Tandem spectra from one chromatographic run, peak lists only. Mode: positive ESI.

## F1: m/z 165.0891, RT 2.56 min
**INTENSE [over 20%]** 165.088,134.069,105.031
**FAINT [up to 5%]** 106.033

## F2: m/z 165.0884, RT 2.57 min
**INTENSE [over 20%]** 165.087
**MODERATE [5 to 20%]** 149.081,132.052,123.075

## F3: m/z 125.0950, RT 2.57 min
**INTENSE [over 20%]** 125.093,107.084

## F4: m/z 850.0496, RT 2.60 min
**INTENSE [over 20%]** 850.048,808.006
**MODERATE [5 to 20%]** 809.999,809.001,676.983,675.978,605.216,431.945,369.096,320.915,267.159
**FAINT [up to 5%]** 607.229,606.229,583.965,449.065,379.087,328.983,287.948,228.899,196.024,175.989,93.069

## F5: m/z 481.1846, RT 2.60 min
**INTENSE [over 20%]** 443.202,434.170,349.089,319.170,315.118,297.115,285.121,283.093,255.097,193.088,137.060,111.042
**MODERATE [5 to 20%]** 463.170,343.131,309.137,272.106,265.100,263.076,225.091,182.066,179.068,151.073

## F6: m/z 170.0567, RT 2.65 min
**INTENSE [over 20%]** 170.058,151.111
**MODERATE [5 to 20%]** 113.961,109.103,107.077,97.064
**FAINT [up to 5%]** 125.137

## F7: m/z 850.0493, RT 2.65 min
**INTENSE [over 20%]** 850.040,808.007
**MODERATE [5 to 20%]** 808.994,675.978,605.217,328.081,327.090,320.935,248.914,238.962,181.054
**FAINT [up to 5%]** 696.008,563.232,563.142,429.964,347.120,331.157,299.933,268.161,254.975,246.923,236.963

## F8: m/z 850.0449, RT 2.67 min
**INTENSE [over 20%]** 850.045,809.001,808.002,605.221
**MODERATE [5 to 20%]** 696.003,675.984,656.001,655.970,606.233,563.966,543.964,471.960,411.944,359.940,299.922,297.142,268.115,267.123,249.110,232.917,227.926,167.941

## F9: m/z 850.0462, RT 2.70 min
**INTENSE [over 20%]** 850.053,808.000,605.224,267.122
**MODERATE [5 to 20%]** 809.013,676.993,675.974,606.222,563.957,543.961,451.951,411.940,375.099,367.215,365.167,339.945,339.150,269.165,266.926,249.113,247.172
**FAINT [up to 5%]** 267.007

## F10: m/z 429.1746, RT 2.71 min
**INTENSE [over 20%]** 252.130,251.126,233.119,201.093
**MODERATE [5 to 20%]** 250.113,249.111,249.026,248.089,242.083,235.128,234.123,221.119,219.101,208.104,202.095,179.057,175.075,173.100,168.070,159.077,133.045,131.056

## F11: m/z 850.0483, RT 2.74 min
**INTENSE [over 20%]** 850.046,808.999,808.002
**MODERATE [5 to 20%]** 693.993,675.976,605.216,563.961,549.179,535.133,533.116,475.132,441.992,431.950,427.218,328.096,269.142,255.160,226.994,219.069,191.144
**FAINT [up to 5%]** 391.168,181.039

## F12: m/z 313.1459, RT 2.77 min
**INTENSE [over 20%]** 311.152,296.152,295.134,293.188,279.139,253.123,241.090,237.089,216.094,197.056,181.049,163.081,153.127,151.040,149.062
**MODERATE [5 to 20%]** 294.171,223.124,219.100,209.155,194.076,149.099,137.062

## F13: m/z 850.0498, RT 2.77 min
**INTENSE [over 20%]** 850.047,809.009,807.997
**MODERATE [5 to 20%]** 810.034,677.003,675.984,583.963,575.215,563.966,452.928,436.948,359.948,327.100,256.968,244.926,236.957,234.128,181.053
**FAINT [up to 5%]** 412.017,265.145,251.135,167.082

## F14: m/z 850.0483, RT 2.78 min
**INTENSE [over 20%]** 850.046,808.002,675.977
**MODERATE [5 to 20%]** 809.006,505.143,449.957,427.156,411.942,409.958,359.939,343.110,335.977,319.944,319.924,317.057,284.079,278.962,255.950,246.931,227.934,223.053
**FAINT [up to 5%]** 175.033

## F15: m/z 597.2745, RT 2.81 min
**INTENSE [over 20%]** 435.168,417.150,304.101,289.163,283.152,253.140,233.079,219.105,181.047
**MODERATE [5 to 20%]** 442.134,436.176,399.143,323.147,281.100,271.147,263.093,251.124,251.092,235.132,167.070,157.084,137.062

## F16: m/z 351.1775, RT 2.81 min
**INTENSE [over 20%]** 351.176
**MODERATE [5 to 20%]** 349.196,349.170,349.128,335.198,334.143,333.170,317.171,316.198,304.143,281.129,237.156,233.081,219.129,187.075,183.064,181.050,177.056,175.115,157.099,145.053,97.029

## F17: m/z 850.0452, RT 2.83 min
**INTENSE [over 20%]** 850.054,809.003,808.003
**MODERATE [5 to 20%]** 676.020,675.977,655.974,563.956,543.974,471.971,357.945,345.193,300.199,299.927,297.941,249.112,246.917,245.931,223.131,215.974,181.090,181.048,175.990

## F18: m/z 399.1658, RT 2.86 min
**INTENSE [over 20%]** 251.130,233.118,167.072
**MODERATE [5 to 20%]** 397.214,369.123,361.227,356.119,323.151,311.057,292.157,253.129,241.156,221.118,219.094,207.104,201.088,190.086,189.090,173.095,173.062,149.061,123.046

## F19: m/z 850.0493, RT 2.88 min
**INTENSE [over 20%]** 850.047,808.998,808.003,675.978
**MODERATE [5 to 20%]** 605.223,599.207,584.012,563.963,460.975,452.958,437.149,435.103,427.193,344.118,342.937,320.916,311.157,307.041,267.119,249.114,221.120,181.048

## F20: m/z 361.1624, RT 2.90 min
**INTENSE [over 20%]** 343.149,333.123,329.148,327.164,295.132,285.119,253.093,247.069,228.136,208.113,207.103,189.092,175.082,167.072,163.075,143.109,137.061,135.079,131.047,109.106,107.082,103.052

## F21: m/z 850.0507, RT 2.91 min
**INTENSE [over 20%]** 850.042,807.999
**MODERATE [5 to 20%]** 809.008,675.985,655.991,519.094,480.018,317.938,237.939,211.093
**FAINT [up to 5%]** 807.921,583.978,544.985,367.219,353.189,344.120,297.966,278.952,236.960,181.067,167.066,155.001

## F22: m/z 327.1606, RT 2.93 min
**INTENSE [over 20%]** 327.164,325.196,309.209,309.173,301.126,296.153,296.125,295.134,270.091,263.108,260.180,251.152,236.089,189.116,187.095,186.046,183.099,177.088,163.077,137.058,125.094,105.067

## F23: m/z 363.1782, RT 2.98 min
**INTENSE [over 20%]** 363.175,331.159,327.158,295.129,227.158,209.083,179.064,171.092,167.070,164.084,163.074,137.057
**MODERATE [5 to 20%]** 346.198,343.212,328.168,326.140,203.104,147.046,135.084,133.074,105.073,83.043

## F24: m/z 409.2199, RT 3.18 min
**INTENSE [over 20%]** 409.220
**MODERATE [5 to 20%]** 407.229,407.195,391.209,372.183,359.248,349.215,311.171,310.182,258.042,255.159,251.083,247.174,239.107,231.137,207.104,206.119,205.127,181.079,167.068,138.058,125.101

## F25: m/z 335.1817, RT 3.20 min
**INTENSE [over 20%]** 335.182
**MODERATE [5 to 20%]** 333.158,319.116,279.161,251.123,151.094,149.097,140.047
**FAINT [up to 5%]** 333.128,319.185,317.168,298.194,290.212,266.073,263.140,259.110,245.200,235.130,215.089,211.154,176.062,93.068

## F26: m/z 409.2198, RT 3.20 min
**INTENSE [over 20%]** 409.220,407.199,407.169
**MODERATE [5 to 20%]** 407.242,393.263,393.238,389.196,364.180,359.231,329.350,324.192,317.121,315.126,309.130,307.139,264.136,250.092,209.079,194.112,193.125,167.074,91.053

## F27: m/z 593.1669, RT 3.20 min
**INTENSE [over 20%]** 593.163,442.123,441.120,335.189,303.092,289.075
**MODERATE [5 to 20%]** 573.142,504.114,413.133,365.190,349.184,343.097,337.100,323.153,305.128,304.088,301.069,291.089,274.083,257.109,249.077,123.048

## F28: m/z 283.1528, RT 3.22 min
**INTENSE [over 20%]** 283.151,253.084
**MODERATE [5 to 20%]** 281.129,263.040,255.137,249.149,247.105,243.298,243.229,239.073,238.071,225.097,219.178,193.121,185.088,184.105,182.070,180.074,165.093,115.087,113.062,99.048

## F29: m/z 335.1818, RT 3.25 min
**INTENSE [over 20%]** 335.183,145.090
**MODERATE [5 to 20%]** 333.168,318.169,317.217,315.201,297.190,289.148,277.138,249.145,249.079,243.140,239.031,229.125,193.129,189.110,189.069,179.105,173.128,167.077,160.997,131.092

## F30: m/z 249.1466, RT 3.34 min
**INTENSE [over 20%]** 249.143
**MODERATE [5 to 20%]** 235.027,234.087,233.107,223.171,222.115,221.080,213.109,205.128,203.069,197.113,190.109,177.056,175.107,135.042

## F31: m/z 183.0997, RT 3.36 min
**INTENSE [over 20%]** 183.096,161.099,159.970
**MODERATE [5 to 20%]** 165.126,165.080,156.137,155.070,153.062,141.959,123.120,123.077,113.061,101.047,97.966
**FAINT [up to 5%]** 149.882,95.082

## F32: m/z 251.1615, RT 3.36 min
**INTENSE [over 20%]** 251.161
**MODERATE [5 to 20%]** 233.191,233.149,233.118,215.139,214.126,197.131,155.077,135.114,129.984
**FAINT [up to 5%]** 249.154,234.151,216.104,211.095,193.158,157.099,138.875,106.074

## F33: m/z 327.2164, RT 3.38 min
**INTENSE [over 20%]** 309.204,297.130,293.210,291.197,285.280,281.121,228.164,189.125,181.123,177.054,169.124,157.083,149.101,147.120,145.096,143.104,127.114,125.097,123.081,121.065,109.066,107.086

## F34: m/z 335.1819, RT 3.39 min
**INTENSE [over 20%]** 335.181
**MODERATE [5 to 20%]** 333.156,319.158,318.305,317.217,315.087,298.119,291.154,283.096,276.166,272.168,270.182,237.164,233.159,193.122,181.104,181.082,181.043,180.098,174.139,165.092,125.095

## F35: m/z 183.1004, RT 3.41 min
**INTENSE [over 20%]** 183.098,165.090,159.974,123.046
**MODERATE [5 to 20%]** 155.041,143.089,123.127,97.972,94.068

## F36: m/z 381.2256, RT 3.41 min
**INTENSE [over 20%]** 381.228
**MODERATE [5 to 20%]** 379.210,379.172,361.161,347.181,335.182,333.197,314.087,301.120,291.107,290.183,281.141,267.164,267.116,221.079,209.149,203.073,169.118,163.075,143.105,123.048,121.069

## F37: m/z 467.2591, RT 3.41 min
**INTENSE [over 20%]** 467.259,465.247
**MODERATE [5 to 20%]** 465.208,451.293,449.278,449.246,394.231,293.171,267.161,257.147,251.125,242.215,237.107,221.112,191.107,185.083,175.112,165.091,161.101,157.105,137.061,99.045

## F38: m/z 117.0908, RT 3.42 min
**INTENSE [over 20%]** 117.091
**MODERATE [5 to 20%]** 89.059

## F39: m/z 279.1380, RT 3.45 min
**INTENSE [over 20%]** 279.140,277.102,225.090,211.073
**MODERATE [5 to 20%]** 242.099,239.105,223.078,217.169,217.034,212.079,201.140,195.070,193.159,193.087,169.107,161.105,156.095,151.109,149.061,141.088,107.052,95.085

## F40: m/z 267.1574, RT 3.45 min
**INTENSE [over 20%]** 267.156
**MODERATE [5 to 20%]** 265.141,260.022,249.145,233.148,233.117,210.084,198.048,192.085,189.127,189.100,179.104,171.097,167.105,163.072,162.075,157.097,153.086,151.076,145.099,108.087,101.061

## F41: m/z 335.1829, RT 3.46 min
**INTENSE [over 20%]** 335.181
**MODERATE [5 to 20%]** 333.143,319.147,317.199,317.127,311.202,304.125,299.186,280.198,271.156,215.105,211.125,205.065,181.101,181.047,177.067,167.071,166.075,151.062,145.056,96.124,95.089

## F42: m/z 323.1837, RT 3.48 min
**INTENSE [over 20%]** 323.187,321.165,105.068
**MODERATE [5 to 20%]** 321.234,321.128,306.214,289.186,265.259,265.136,229.075,220.135,206.119,201.131,197.027,167.106,165.089,150.060,140.063,127.114,122.069,109.064,95.047

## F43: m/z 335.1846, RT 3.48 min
**INTENSE [over 20%]** 333.183,333.134,317.208,292.190,291.153,282.167,279.163,247.128,239.130,229.028,200.104,197.134,193.103,191.175,187.105,169.077,167.072,160.046,154.067,153.086,150.057,127.073

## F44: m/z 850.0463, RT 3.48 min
**INTENSE [over 20%]** 850.041,808.000
**MODERATE [5 to 20%]** 809.013,693.990,675.987,655.971,563.964,493.262,451.266,250.908,247.131,175.116,137.062
**FAINT [up to 5%]** 435.211,384.945,320.929,308.020,237.976,227.923,210.083,209.082,180.071

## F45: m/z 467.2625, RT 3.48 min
**INTENSE [over 20%]** 467.262,465.249
**MODERATE [5 to 20%]** 465.209,464.258,447.237,433.267,432.277,391.210,367.185,351.178,267.164,267.134,251.119,243.080,228.153,226.117,225.089,217.125,211.129,139.046,123.079,107.086

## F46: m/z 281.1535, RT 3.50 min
**INTENSE [over 20%]** 279.164,271.107,262.149,235.097,229.160,226.099,225.049,221.155,219.133,209.074,196.119,191.056,181.050,163.103,161.094,143.108,139.043,135.120,129.088,125.104,107.048,99.041

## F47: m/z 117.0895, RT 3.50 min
**INTENSE [over 20%]** 117.091
**FAINT [up to 5%]** 75.021

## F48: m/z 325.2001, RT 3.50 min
**INTENSE [over 20%]** 323.183,309.163,291.194,289.142,289.071,263.164,250.151,235.172,223.128,209.148,206.116,199.152,175.113,173.098,161.092,127.081,125.092,125.058,124.082,123.084,101.060,95.052

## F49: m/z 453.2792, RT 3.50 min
**INTENSE [over 20%]** 453.280,451.267,451.229
**MODERATE [5 to 20%]** 451.189,434.265,433.250,415.251,395.197,365.160,307.186,285.113,269.173,252.079,239.120,237.107,227.121,207.098,198.119,175.077,171.117,167.110,85.063

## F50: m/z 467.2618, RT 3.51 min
**INTENSE [over 20%]** 467.264,465.244
**MODERATE [5 to 20%]** 449.244,423.244,415.240,409.219,393.193,375.041,351.182,323.144,307.164,275.162,267.158,265.070,255.113,253.146,239.121,233.081,193.092,189.095,184.075,123.080

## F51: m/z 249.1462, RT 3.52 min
**INTENSE [over 20%]** 249.148
**MODERATE [5 to 20%]** 235.031,153.090,147.113,129.069,91.060

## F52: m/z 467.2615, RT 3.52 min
**INTENSE [over 20%]** 467.257,465.244,251.124
**MODERATE [5 to 20%]** 465.208,447.231,407.241,365.195,351.176,309.170,301.099,267.160,267.128,252.132,251.155,240.038,228.063,224.123,214.156,165.126,163.074,138.095,110.058

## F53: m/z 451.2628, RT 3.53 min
**INTENSE [over 20%]** 451.264,449.249
**MODERATE [5 to 20%]** 449.206,434.282,415.257,395.227,351.182,313.246,289.180,241.157,231.140,227.089,208.098,207.058,195.100,179.076,173.122,139.035,121.105,111.081,100.047,95.050

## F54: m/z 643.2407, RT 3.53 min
**INTENSE [over 20%]** 643.246,331.154,313.090,169.048,151.039
**MODERATE [5 to 20%]** 491.198,439.209,417.152,385.125,364.221,327.135,295.079,255.151,245.160,245.084,235.091,201.006,181.047,179.068,175.077,152.060,121.099

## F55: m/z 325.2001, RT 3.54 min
**INTENSE [over 20%]** 323.186,307.190,306.223,306.171,291.194,289.177,273.141,267.126,249.143,209.153,207.135,201.114,165.094,163.111,162.095,161.097,157.112,149.091,133.098,127.079,125.097,98.986

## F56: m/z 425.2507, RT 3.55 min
**INTENSE [over 20%]** 423.269,423.230,406.135,380.279,351.220,338.197,319.202,309.176,307.183,294.225,269.085,247.093,236.101,209.088,208.139,207.136,185.138,179.103,169.088,109.065,95.084,91.052

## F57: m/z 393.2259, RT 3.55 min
**INTENSE [over 20%]** 393.224,391.209
**MODERATE [5 to 20%]** 377.274,377.231,359.203,345.103,341.254,261.154,251.141,233.108,211.135,209.115,191.146,177.094,175.111,158.106,149.101,147.121,125.098,115.079,110.065,109.097

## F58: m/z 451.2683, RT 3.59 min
**INTENSE [over 20%]** 449.254,449.217,434.222,433.251,417.183,374.168,329.110,322.194,320.155,305.168,303.089,279.106,275.109,261.132,251.122,241.105,237.150,225.080,222.090,179.068,177.069,139.092

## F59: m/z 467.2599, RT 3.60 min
**INTENSE [over 20%]** 467.259,465.244
**MODERATE [5 to 20%]** 465.204,448.238,354.186,353.151,351.180,309.168,281.103,266.105,265.138,265.109,261.140,251.123,225.111,207.064,203.139,201.091,197.073,177.090,175.062,155.072

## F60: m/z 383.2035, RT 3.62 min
**INTENSE [over 20%]** 381.225,381.189,331.177,287.170,276.172,251.126,181.082,166.129,165.090,123.042,101.064
**MODERATE [5 to 20%]** 325.118,313.195,300.109,267.156,265.107,248.139,235.088,209.120,189.023,183.097,172.138

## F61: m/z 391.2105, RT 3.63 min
**INTENSE [over 20%]** 391.207
**MODERATE [5 to 20%]** 389.194,374.250,357.138,354.126,251.159,248.172,235.088,209.150,206.060,191.145,189.082,184.074,183.102,175.079,167.032,151.040,139.110,139.081,139.038,114.051,97.063

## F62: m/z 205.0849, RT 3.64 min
**INTENSE [over 20%]** 205.083,190.061,173.060,145.064
**MODERATE [5 to 20%]** 176.077,174.066,173.181,145.093

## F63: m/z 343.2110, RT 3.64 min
**INTENSE [over 20%]** 341.218,325.146,291.195,271.204,265.185,255.172,221.116,208.085,207.143,184.073,177.089,163.073,145.095,125.062
**MODERATE [5 to 20%]** 309.208,299.142,251.130,233.153,209.149,203.025,109.064,91.054

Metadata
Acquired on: maXis
Run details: run type: blank
Data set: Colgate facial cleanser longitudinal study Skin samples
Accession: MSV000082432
